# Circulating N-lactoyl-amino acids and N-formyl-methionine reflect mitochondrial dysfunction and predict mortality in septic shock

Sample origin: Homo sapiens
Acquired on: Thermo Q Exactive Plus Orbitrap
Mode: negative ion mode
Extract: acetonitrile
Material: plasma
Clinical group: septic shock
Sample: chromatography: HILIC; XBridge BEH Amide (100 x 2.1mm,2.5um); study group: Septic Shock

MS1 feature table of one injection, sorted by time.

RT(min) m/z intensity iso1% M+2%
4.82 172.958 1.4e5 - -
4.82 196.062 1.2e5 - -
4.82 319.080 1.2e5 - -
4.82 165.023 8.0e4 - -
4.82 447.009 7.9e4 - -
4.82 411.131 7.8e4 - -
4.82 327.072 6.7e4 - -
4.82 115.015 5.7e4 - -
4.82 123.020 5.0e4 - -
4.82 255.965 4.7e4 - -
4.82 320.028 3.7e4 - -
4.82 242.985 3.3e4 - -
4.84 259.059 4.9e5 - -
4.84 94.925 3.5e5 - -
4.84 91.031 2.3e5 - -
4.84 261.056 1.6e5 - -
4.84 208.935 1.5e5 - -
4.84 122.025 1.4e5 - -
4.84 339.092 1.1e5 - -
4.84 182.115 9.8e4 - -
4.84 132.946 6.6e4 - -
4.84 299.946 6.5e4 - -
4.84 171.066 5.2e4 - -
4.84 201.026 3.4e4 - -
4.86 136.892 7.1e5 - -
4.86 197.082 7.0e5 - -
4.86 92.928 5.8e5 - -
4.86 82.954 5.6e5 - -
4.86 146.082 4.3e5 - -
4.86 326.088 3.8e5 - -
4.86 192.029 3.2e5 - -
4.86 276.077 3.0e5 - -
4.86 218.103 2.8e5 - -
4.86 156.053 2.2e5 - -
4.86 204.088 1.9e5 - -
4.86 84.951 1.9e5 - -
4.86 145.062 1.5e5 - -
4.86 134.028 1.5e5 - -
4.86 365.089 1.3e5 - -
4.86 132.868 1.1e5 - -
4.86 386.987 8.5e4 - -
4.86 137.892 8.5e4 - -
4.86 221.951 8.5e4 - -
4.86 194.026 7.3e4 - -
4.86 134.897 5.8e4 - -
4.86 136.007 5.5e4 - -
4.86 98.949 5.3e4 - -
4.86 166.984 5.3e4 - -
4.86 200.986 5.0e4 - -
4.86 84.029 4.9e4 - -
4.86 343.995 4.2e4 - -
4.86 250.057 3.7e4 - -
4.86 353.070 3.6e4 - -
4.88 329.029 5.9e5 9 -
4.88 181.966 5.0e5 - -
4.88 271.155 4.4e5 15 -
4.88 291.109 2.5e5 - -
4.88 183.963 1.6e5 - -
4.88 476.025 1.6e5 - -
4.88 189.040 1.6e5 - -
4.88 333.057 1.3e5 - -
4.88 194.906 1.1e5 - -
4.88 307.047 1.1e5 - -
4.88 198.075 1.0e5 - -
4.88 346.966 9.3e4 - -
4.88 154.948 7.1e4 - -
4.88 117.069 6.9e4 - -
4.88 200.969 6.5e4 - -
4.88 364.093 5.9e4 - -
4.88 178.037 4.7e4 - -
4.88 80.965 4.7e4 - -
4.88 345.003 4.6e4 - -
4.88 838.842 4.2e4 - -
4.90 377.096 7.4e5 12 -
4.90 900.861 7.2e5 23 8
4.90 319.072 5.9e5 - -
4.90 249.022 5.8e5 - -
4.90 227.961 4.3e5 - -
4.90 275.032 4.2e5 - -
4.90 79.957 4.2e5 - -
4.90 281.067 3.2e5 - -
4.90 257.078 2.5e5 - -
4.90 418.001 2.5e5 - -
4.90 326.109 2.4e5 - -
4.90 185.994 2.2e5 - -
4.90 129.032 1.9e5 - -
4.90 125.007 1.5e5 - -
4.90 150.067 1.3e5 - -
4.90 349.125 1.2e5 - -
4.90 226.083 9.9e4 - -
4.90 345.097 9.8e4 - -
4.90 187.991 9.4e4 - -
4.90 291.027 8.2e4 - -
4.90 84.046 6.7e4 - -
4.90 356.120 5.2e4 - -
4.90 141.092 3.2e4 - -
4.92 194.057 5.7e5 11 -
4.92 174.077 2.2e5 - -
4.92 210.038 2.2e5 - -
4.92 150.017 2.1e5 - -
